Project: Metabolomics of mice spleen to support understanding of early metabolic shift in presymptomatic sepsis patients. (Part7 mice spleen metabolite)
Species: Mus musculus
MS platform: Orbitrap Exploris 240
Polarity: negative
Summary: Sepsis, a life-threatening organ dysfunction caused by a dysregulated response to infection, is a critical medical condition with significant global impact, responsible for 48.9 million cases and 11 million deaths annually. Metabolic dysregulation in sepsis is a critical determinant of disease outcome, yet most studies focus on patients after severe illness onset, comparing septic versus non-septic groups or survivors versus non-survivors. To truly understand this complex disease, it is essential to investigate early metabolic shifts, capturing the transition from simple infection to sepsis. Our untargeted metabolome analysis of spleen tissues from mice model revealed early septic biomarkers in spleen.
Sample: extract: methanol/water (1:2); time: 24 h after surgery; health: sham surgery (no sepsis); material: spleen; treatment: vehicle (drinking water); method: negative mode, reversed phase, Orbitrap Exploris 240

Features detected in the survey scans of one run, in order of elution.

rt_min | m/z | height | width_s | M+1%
2.58 | 144.923 | 2.4e5 | 4 | -
2.58 | 173.926 | 1.9e5 | 5 | -
2.58 | 119.908 | 1.5e5 | 4 | -
2.58 | 85.947 | 1.3e5 | 4 | -
2.58 | 101.934 | 1.0e5 | 5 | -
2.58 | 165.844 | 8.7e4 | 49 | -
2.58 | 134.895 | 8.3e4 | 4 | -
2.58 | 115.921 | 7.7e4 | 4 | -
2.58 | 163.897 | 7.0e4 | 5 | -
2.58 | 130.936 | 5.4e4 | 4 | -
2.60 | 132.868 | 3.3e5 | 12 | -
2.60 | 134.865 | 2.9e5 | 12 | -
2.60 | 229.874 | 2.0e5 | 108 | -
2.60 | 155.874 | 1.7e5 | 12 | -
2.60 | 157.872 | 1.0e5 | 12 | -
2.60 | 136.863 | 1.0e5 | 12 | -
2.63 | 227.960 | 7.5e4 | 4 | -
2.63 | 265.851 | 5.2e4 | 32 | -
2.63 | 275.907 | 5.1e4 | 4 | -
2.64 | 288.877 | 3.7e5 | 4 | 5
2.64 | 272.958 | 3.0e5 | 4 | 9
2.64 | 298.906 | 1.9e5 | 4 | 7
2.64 | 218.939 | 1.7e5 | 4 | -
2.64 | 228.968 | 1.6e5 | 4 | -
2.64 | 197.808 | 1.3e5 | 30 | -
2.64 | 221.842 | 1.3e5 | 88 | -
2.64 | 292.871 | 1.1e5 | 4 | -
2.64 | 257.819 | 1.0e5 | 22 | -
2.64 | 255.822 | 9.7e4 | 20 | -
2.64 | 345.966 | 7.3e4 | 3 | -
2.64 | 244.963 | 7.1e4 | 4 | -
2.64 | 262.015 | 7.0e4 | 4 | -
2.64 | 256.894 | 6.7e4 | 4 | -
2.64 | 234.934 | 6.6e4 | 4 | -
2.64 | 208.910 | 6.6e4 | 4 | -
2.64 | 199.805 | 6.5e4 | 30 | -
2.64 | 210.958 | 6.4e4 | 3 | -
2.64 | 309.990 | 5.6e4 | 4 | -
2.64 | 256.963 | 5.3e4 | 3 | -
2.64 | 220.936 | 5.2e4 | 4 | -
2.65 | 219.845 | 2.0e5 | 88 | -
2.65 | 217.931 | 6.2e4 | 5 | -
2.66 | 289.068 | 7.8e4 | 6 | -
2.66 | 271.057 | 6.5e4 | 5 | -
2.68 | 304.145 | 1.6e5 | 4 | 12
2.70 | 344.866 | 5.2e4 | 45 | -
2.71 | 239.903 | 1.5e5 | 121 | -
2.71 | 134.988 | 1.0e5 | 121 | -
2.72 | 123.902 | 2.0e5 | 23 | -
2.72 | 403.105 | 1.2e5 | 4 | 12
2.72 | 358.107 | 9.0e4 | 5 | 20
2.76 | 180.900 | 1.4e5 | 113 | -
2.77 | 367.071 | 5.7e4 | 4 | -
2.78 | 275.919 | 9.8e4 | 73 | -
2.78 | 412.069 | 5.4e4 | 4 | -
2.82 | 102.934 | 7.5e4 | 20 | -
2.82 | 240.872 | 5.2e4 | 27 | -
2.83 | 169.907 | 7.6e4 | 79 | -
2.87 | 91.912 | 8.9e4 | 100 | -
2.88 | 129.936 | 3.8e5 | 12 | -
2.88 | 144.923 | 1.8e5 | 8 | 9
2.88 | 173.926 | 1.8e5 | 12 | -
2.88 | 119.908 | 1.1e5 | 8 | -
2.88 | 101.934 | 6.4e4 | 7 | -
2.88 | 115.921 | 6.0e4 | 7 | -
2.88 | 163.897 | 5.8e4 | 5 | -
2.88 | 134.895 | 5.1e4 | 8 | -
2.90 | 116.928 | 2.7e5 | 11 | -
2.91 | 100.934 | 4.0e5 | 5 | -
2.91 | 322.045 | 1.1e5 | 5 | -
2.95 | 308.162 | 1.3e5 | 6 | 22
2.97 | 263.071 | 1.4e5 | 4 | -
2.98 | 123.902 | 1.7e5 | 35 | -
2.98 | 102.934 | 7.5e4 | 9 | -
2.98 | 103.920 | 5.7e4 | 54 | -
3.01 | 260.125 | 3.8e5 | 4 | 12
3.01 | 89.024 | 3.3e5 | 4 | -
3.01 | 511.793 | 1.5e5 | 71 | 26
3.01 | 465.787 | 1.3e5 | 70 | 35
3.03 | 317.126 | 5.3e4 | 5 | -
3.04 | 344.031 | 1.1e5 | 4 | -
3.06 | 345.039 | 5.7e4 | 4 | -
3.06 | 334.003 | 5.4e4 | 4 | -
3.08 | 68.996 | 4.3e5 | 6 | -
3.08 | 286.026 | 1.2e5 | 5 | -
3.08 | 275.997 | 1.0e5 | 5 | -
3.08 | 289.034 | 6.4e4 | 5 | -
3.09 | 162.839 | 2.0e5 | 12 | -
3.09 | 287.034 | 7.2e4 | 5 | -
3.13 | 231.871 | 7.8e4 | 100 | -
3.15 | 141.912 | 6.5e4 | 100 | 18
3.19 | 116.929 | 2.5e5 | 9 | -
3.20 | 145.881 | 6.3e4 | 49 | -
3.24 | 307.856 | 1.4e5 | 109 | -
3.24 | 288.157 | 9.7e4 | 5 | 13
3.24 | 102.934 | 6.8e4 | 11 | -
3.25 | 157.872 | 1.1e5 | 31 | -
3.25 | 322.045 | 1.1e5 | 6 | 13
3.25 | 338.859 | 6.3e4 | 108 | -
3.26 | 304.145 | 1.6e5 | 4 | 11
